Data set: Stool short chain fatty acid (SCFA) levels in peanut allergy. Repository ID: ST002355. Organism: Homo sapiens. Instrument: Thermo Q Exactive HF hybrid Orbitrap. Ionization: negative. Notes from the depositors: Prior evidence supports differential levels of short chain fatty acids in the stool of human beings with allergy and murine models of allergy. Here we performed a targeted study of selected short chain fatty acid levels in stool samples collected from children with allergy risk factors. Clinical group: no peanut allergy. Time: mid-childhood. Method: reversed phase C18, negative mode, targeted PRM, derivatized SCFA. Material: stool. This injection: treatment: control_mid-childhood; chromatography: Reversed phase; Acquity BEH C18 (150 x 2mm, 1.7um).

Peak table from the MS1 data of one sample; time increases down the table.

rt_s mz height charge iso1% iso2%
608 174.9962 1.0e4 - - -
608 299.1864 5.9e3 - - -
608 351.1240 1.2e4 - - -
608 257.1395 6.0e3 - - -
608 369.1274 5.6e3 - - -
608 342.1462 5.4e3 - - -
608 153.9324 4.9e3 - - -
608 210.9832 5.2e3 - - -
608 462.2073 5.2e3 - - -
608 387.1147 5.0e3 - - -
609 159.1017 6.6e3 - - -
609 232.0726 5.3e3 - - -
609 292.8707 5.2e3 - - -
609 381.1147 4.9e3 - - -
609 235.8617 8.6e3 - - -
609 437.8487 7.4e3 - - -
609 463.1389 6.1e3 - - -
609 243.1236 6.1e3 - - -
609 264.0562 1.7e4 - - -
609 297.0626 1.5e4 - - -
609 361.9549 5.2e3 - - -
609 161.9127 4.9e3 - - -
609 423.1463 1.4e4 - - -
609 180.9293 7.4e3 - - -
609 356.9241 5.8e3 - - -
609 392.8697 5.0e3 - - -
609 366.8749 4.9e3 - - -
610 190.9481 1.1e4 - - -
610 184.8959 5.4e3 - - -
610 343.1221 1.9e4 - - -
610 171.8310 7.4e3 - - -
610 266.9101 5.2e3 - - -
611 339.1272 1.7e4 - - -
611 165.0548 1.3e4 - - -
611 411.8938 4.9e3 - - -
611 309.1708 1.1e4 - - -
611 347.1478 1.0e4 - - -
611 283.1011 5.8e3 - - -
611 355.1761 5.7e3 - - -
611 409.1670 5.1e3 - - -
611 244.9853 5.1e3 - - -
611 235.9899 8.8e3 - - -
611 190.9481 8.8e3 - - -
611 373.9052 5.1e3 - - -
611 393.1534 9.1e3 - - -
611 181.0154 7.3e3 - - -
611 190.8877 5.1e3 - - -
612 289.0905 1.7e4 - - -
612 162.0188 8.9e3 - - -
612 301.0576 9.2e3 - - -
612 342.8729 5.3e3 - - -
612 252.8835 4.9e3 - - -
612 317.1084 6.3e3 - - -
612 286.9699 5.2e3 - - -
612 186.9136 5.0e3 - - -
612 171.8311 7.8e3 - - -
613 271.1916 7.9e3 - - -
613 215.1649 7.5e3 - - -
613 322.1410 1.2e4 - - -
613 169.0862 7.4e3 - - -
613 274.8857 6.6e3 - - -
613 163.9405 5.0e3 - - -
614 443.0961 5.8e3 - - -
614 256.1917 5.6e3 - - -
614 314.1680 5.5e3 - - -
614 367.1467 5.1e3 - - -
614 218.9340 5.7e3 - - -
614 171.0267 5.3e3 - - -
614 244.9853 7.5e3 - - -
614 203.0558 6.2e3 - - -
614 269.0529 5.7e3 - - -
614 468.8968 5.0e3 - - -
615 255.1060 2.1e4 1 21 -
615 345.9019 4.9e3 - - -
615 237.0766 4.8e3 - - -
615 377.8440 4.8e3 - - -
615 299.1322 1.6e4 - - -
615 287.2230 6.7e3 - - -
616 325.1116 2.6e4 1 22 -
616 297.2434 1.9e4 - - -
616 331.1916 1.9e4 1 25 -
616 174.9962 1.1e4 - - -
616 219.9497 6.7e3 - - -
616 428.1145 5.9e3 - - -
616 381.1147 5.7e3 - - -
616 292.9871 5.7e3 - - -
616 225.9154 5.6e3 - - -
616 243.9560 4.9e3 - - -
616 171.8312 7.5e3 - - -
616 237.8974 4.9e3 - - -
616 420.1569 1.5e4 - - -
616 369.8609 5.1e3 - - -
617 287.1867 6.3e3 - - -
617 387.8758 5.5e3 - - -
617 161.0347 1.3e4 - - -
617 205.0865 6.8e3 - - -
617 200.9190 5.7e3 - - -
617 249.9047 5.4e3 - - -
617 366.8748 5.1e3 - - -
617 228.9939 5.1e3 - - -
617 187.1333 1.2e4 - - -
617 491.0870 6.4e3 - - -
617 277.9065 5.3e3 - - -
617 315.8333 5.2e3 - - -
618 207.0506 5.3e3 - - -
618 288.9006 5.2e3 - - -
618 449.1232 7.6e3 - - -
618 458.8619 6.3e3 - - -
618 407.1876 4.9e3 - - -
618 217.9625 1.5e4 - - -
618 316.8911 8.9e3 - - -
618 319.8886 4.9e3 - - -
618 315.1441 1.5e4 - - -
618 488.0812 1.4e4 - - -
618 196.8943 5.4e3 - - -
618 230.9086 5.2e3 - - -
619 318.0925 2.2e4 - - -
619 308.1254 9.9e3 - - -
619 341.1606 7.6e3 - - -
619 463.1390 6.1e3 - - -
619 295.8819 5.4e3 - - -
619 450.1185 5.3e3 - - -
619 166.0501 1.9e4 - - -
619 381.0884 8.5e3 - - -
619 181.9312 5.5e3 - - -
619 468.8968 5.3e3 - - -
619 345.1715 5.2e3 - - -
619 294.8854 5.0e3 - - -
619 356.9241 4.9e3 - - -
619 323.1501 4.9e3 - - -
619 336.8560 4.9e3 - - -
619 297.0617 1.8e4 - - -
619 359.1712 6.3e3 - - -
619 159.1017 5.9e3 - - -
620 305.0820 2.6e4 1 25 -
620 315.0737 1.2e4 - - -
620 285.1709 9.7e3 - - -
620 210.9366 6.5e3 - - -
620 175.8865 5.3e3 - - -
620 276.0991 6.7e3 - - -
620 313.1754 6.1e3 - - -
620 320.8710 6.0e3 - - -
620 378.0694 5.3e3 - - -
620 425.1256 5.3e3 - - -
620 366.8749 4.9e3 - - -
620 449.1503 1.2e4 - - -
620 281.1371 7.6e3 - - -
620 200.1287 5.9e3 - - -
620 153.9323 5.7e3 - - -
620 411.8549 5.2e3 - - -
620 254.9056 7.4e3 - - -
620 432.8654 6.7e3 - - -
620 171.8306 6.4e3 - - -
621 430.9285 7.2e3 - - -
621 342.8729 6.4e3 - - -
621 323.1152 1.2e4 - - -
621 174.9966 1.1e4 - - -
621 235.9905 8.1e3 - - -
621 213.1492 2.5e4 - - -
621 357.1555 1.4e4 - - -
621 358.1414 1.0e4 - - -
621 297.2443 1.8e4 - - -
621 387.1349 1.6e4 - - -
621 168.8354 6.3e3 - - -
621 199.0971 5.6e3 - - -
621 221.0816 5.1e3 - - -
621 243.1236 4.9e3 - - -
622 459.1344 1.7e4 - - -
622 269.1395 9.3e3 - - -
622 162.0188 7.2e3 - - -
622 253.1445 5.7e3 - - -
622 389.1319 5.4e3 - - -
622 337.1846 5.1e3 - - -
622 234.1579 5.0e3 - - -
622 455.1224 9.7e3 - - -
622 322.9044 5.4e3 - - -
622 425.1640 1.8e4 - - -
623 313.1755 6.4e3 - - -
623 315.1602 1.4e4 - - -
623 386.1726 8.0e3 - - -
623 215.0921 5.5e3 - - -
623 215.0510 1.9e4 - - -
623 283.1010 1.4e4 - - -
623 171.8310 8.2e3 - - -
623 361.1660 7.3e3 - - -
623 183.0268 5.0e3 - - -
623 327.2177 7.1e3 - - -
623 261.9192 6.3e3 - - -
623 225.1493 5.0e3 - - -
624 215.1649 1.2e4 - - -
624 287.2230 6.5e3 - - -
624 156.8945 6.2e3 - - -
624 261.1889 5.3e3 - - -
624 324.9426 7.1e3 - - -
624 199.1334 5.1e3 - - -
624 222.9107 5.4e3 - - -
624 311.8336 5.3e3 - - -
624 437.8487 5.3e3 - - -
625 388.8914 7.7e3 - - -
625 156.9244 5.2e3 - - -
625 217.1441 5.0e3 - - -
625 353.1430 1.6e4 - - -
625 174.9964 1.1e4 - - -
625 339.1813 8.5e3 - - -
625 235.9900 8.2e3 - - -
625 181.0155 6.6e3 - - -
625 160.8918 6.1e3 - - -
625 392.8699 5.2e3 - - -
625 455.1426 5.1e3 - - -
625 267.8869 5.1e3 - - -
625 417.1123 5.0e3 - - -
625 312.8362 5.0e3 - - -
625 171.8312 9.3e3 - - -
625 379.0797 8.9e3 - - -
625 394.8917 7.2e3 - - -
625 328.1836 6.5e3 - - -
625 287.9057 5.4e3 - - -
625 285.2071 4.9e3 - - -
625 476.2072 8.5e3 - - -
625 219.8451 5.8e3 - - -
625 274.8857 5.6e3 - - -
625 294.8854 5.2e3 - - -
625 163.9405 5.1e3 - - -
626 356.8308 5.2e3 - - -
626 318.9522 5.0e3 - - -
626 395.1302 6.3e3 - - -
626 264.9093 5.1e3 - - -
626 254.9056 6.4e3 - - -
626 310.1565 6.2e3 - - -
627 243.1236 5.6e3 - - -
627 215.0094 2.3e4 - - -
627 235.8608 8.5e3 - - -
627 356.9241 5.3e3 - - -
627 267.1438 1.5e4 - - -
628 333.1355 2.5e4 - - -
628 371.1898 2.5e4 - - -
628 484.2204 1.5e4 - - -
628 358.8611 5.4e3 - - -
628 297.2428 1.9e4 - - -
628 283.1551 7.2e3 - - -
629 339.1272 6.9e3 - - -
629 204.9561 6.0e3 - - -
629 227.1285 5.9e3 - - -
629 257.1394 5.1e3 - - -
629 162.9116 4.9e3 - - -
629 299.1864 1.5e4 - - -
629 397.2233 8.0e3 - - -
629 317.8922 6.5e3 - - -
629 225.1493 4.9e3 - - -
629 341.1605 4.8e3 - - -
629 297.0619 1.9e4 - - -
629 444.8913 6.0e3 - - -
629 246.1638 5.3e3 - - -
629 351.2179 5.1e3 - - -
629 221.0816 1.2e4 - - -
629 171.8310 7.6e3 - - -
629 397.1162 7.2e3 - - -
629 401.1229 6.5e3 - - -
629 182.9879 4.9e3 - - -
630 319.1552 2.0e4 1 25 -
630 345.1713 7.2e3 - - -
630 425.1623 5.1e3 - - -
630 369.1743 6.9e3 - - -
630 187.0605 5.2e3 - - -
630 329.0893 1.1e4 - - -
630 288.9005 5.7e3 - - -
630 447.1274 8.2e3 - - -
630 193.9261 6.0e3 - - -
630 249.9047 5.9e3 - - -
631 353.2007 1.6e4 - - -
631 434.1315 1.4e4 - - -
631 423.0994 1.3e4 - - -
631 329.1429 6.8e3 - - -
631 254.9056 5.2e3 - - -
631 252.8835 5.0e3 - - -
631 385.1693 1.5e4 - - -
631 174.9963 1.0e4 - - -
631 235.9897 8.4e3 - - -
631 288.9534 6.3e3 - - -
631 187.8729 5.6e3 - - -
631 425.0963 5.0e3 - - -
631 357.1088 1.5e4 - - -
631 323.1501 5.3e3 - - -
631 299.1287 1.2e4 - - -
631 287.2231 9.3e3 - - -
631 445.0839 8.3e3 - - -
631 275.9061 6.5e3 - - -
631 243.1236 6.0e3 - - -
631 218.9340 5.5e3 - - -
631 210.9366 4.9e3 - - -
632 437.0710 1.1e4 - - -
632 460.0864 1.1e4 - - -
632 248.0798 7.0e3 - - -
632 355.1222 5.6e3 - - -
632 382.1309 1.8e4 - - -
632 359.1712 1.3e4 - - -
632 381.1146 7.9e3 - - -
632 491.0868 7.8e3 - - -
632 161.9127 5.8e3 - - -
633 397.0783 1.6e4 - - -
633 174.9139 1.1e4 - - -
633 219.9497 6.9e3 - - -
633 282.9535 5.7e3 - - -
633 450.1183 5.6e3 - - -
633 234.1579 5.5e3 - - -
633 210.9832 4.8e3 - - -
633 495.0986 1.2e4 - - -
633 345.9018 5.7e3 - - -
633 310.1564 5.1e3 - - -
633 387.8758 4.9e3 - - -
633 300.1520 2.6e4 - - -
633 171.8309 7.1e3 - - -
633 411.1336 5.3e3 - - -
633 411.8939 5.2e3 - - -
633 171.0266 5.1e3 - - -
633 327.1546 4.9e3 - - -
634 371.1898 2.1e4 1 24 -
634 327.1439 1.1e4 - - -
634 261.1888 5.5e3 - - -
634 336.8560 4.8e3 - - -
634 393.1354 2.4e4 - - -
634 267.1061 8.3e3 - - -
634 200.9190 6.7e3 - - -
634 367.1466 5.6e3 - - -
634 153.9323 5.4e3 - - -
634 297.2428 2.4e4 - - -
634 367.1363 1.6e4 - - -
634 323.9004 6.8e3 - - -
634 313.1754 6.7e3 - - -
634 257.1758 5.3e3 - - -
634 356.9241 5.2e3 - - -
635 432.8653 5.6e3 - - -
635 356.1152 8.7e3 - - -
635 159.9382 6.0e3 - - -
635 461.1233 6.0e3 - - -
635 230.9086 5.5e3 - - -
635 387.1147 5.2e3 - - -
635 171.8309 9.1e3 - - -
635 244.9853 6.6e3 - - -
635 311.8336 5.3e3 - - -
636 358.1778 8.0e3 - - -
636 493.1610 1.9e4 - - -
636 215.1648 9.3e3 - - -
636 430.9284 6.0e3 - - -
636 495.1581 5.7e3 - - -
636 488.8288 5.3e3 - - -
636 219.8622 5.8e3 - - -
636 262.8512 5.6e3 - - -
636 357.1912 4.9e3 - - -
636 371.1066 2.0e4 - - -
636 427.8585 8.1e3 - - -
636 413.0731 6.7e3 - - -
636 343.1857 5.3e3 - - -
637 174.9141 1.1e4 - - -
637 187.1332 5.5e3 - - -
637 453.0659 5.4e3 - - -
637 264.9093 5.1e3 - - -
637 411.8548 4.9e3 - - -
637 443.1060 1.1e4 - - -
637 398.1256 9.4e3 - - -
637 369.1742 7.4e3 - - -
637 248.8998 7.3e3 - - -
637 439.0942 7.2e3 - - -
637 373.1035 6.5e3 - - -
637 156.8944 5.3e3 - - -
637 174.9256 4.9e3 - - -
637 179.9019 4.8e3 - - -
637 286.0963 6.2e3 - - -
637 459.8845 5.1e3 - - -
637 259.8162 4.8e3 - - -
638 495.3178 2.8e4 1 28 -
638 290.1973 1.2e4 - - -
638 437.8486 5.9e3 - - -
638 171.0266 5.6e3 - - -
638 410.1702 5.1e3 - - -
638 171.8310 9.4e3 - - -
638 161.9127 4.9e3 - - -
638 270.0885 1.2e4 - - -
638 351.1238 1.2e4 - - -
639 297.2450 2.0e4 - - -
639 315.1529 1.0e4 - - -
639 174.9965 1.0e4 - - -
639 235.9903 8.9e3 - - -
639 287.9054 5.8e3 - - -
639 159.1017 5.5e3 - - -
639 288.9534 5.5e3 - - -
639 288.9005 5.0e3 - - -
639 218.9339 4.8e3 - - -
639 305.1184 6.9e3 - - -
639 358.8609 6.4e3 - - -
639 327.2176 6.0e3 - - -
639 166.0137 5.8e3 - - -
639 458.8618 5.7e3 - - -
639 315.8333 6.4e3 - - -
640 243.1600 2.3e4 - - -
640 397.2233 1.6e4 - - -
640 294.8853 5.8e3 - - -
640 315.0577 5.5e3 - - -
640 419.0761 6.6e3 - - -
640 219.8450 5.4e3 - - -
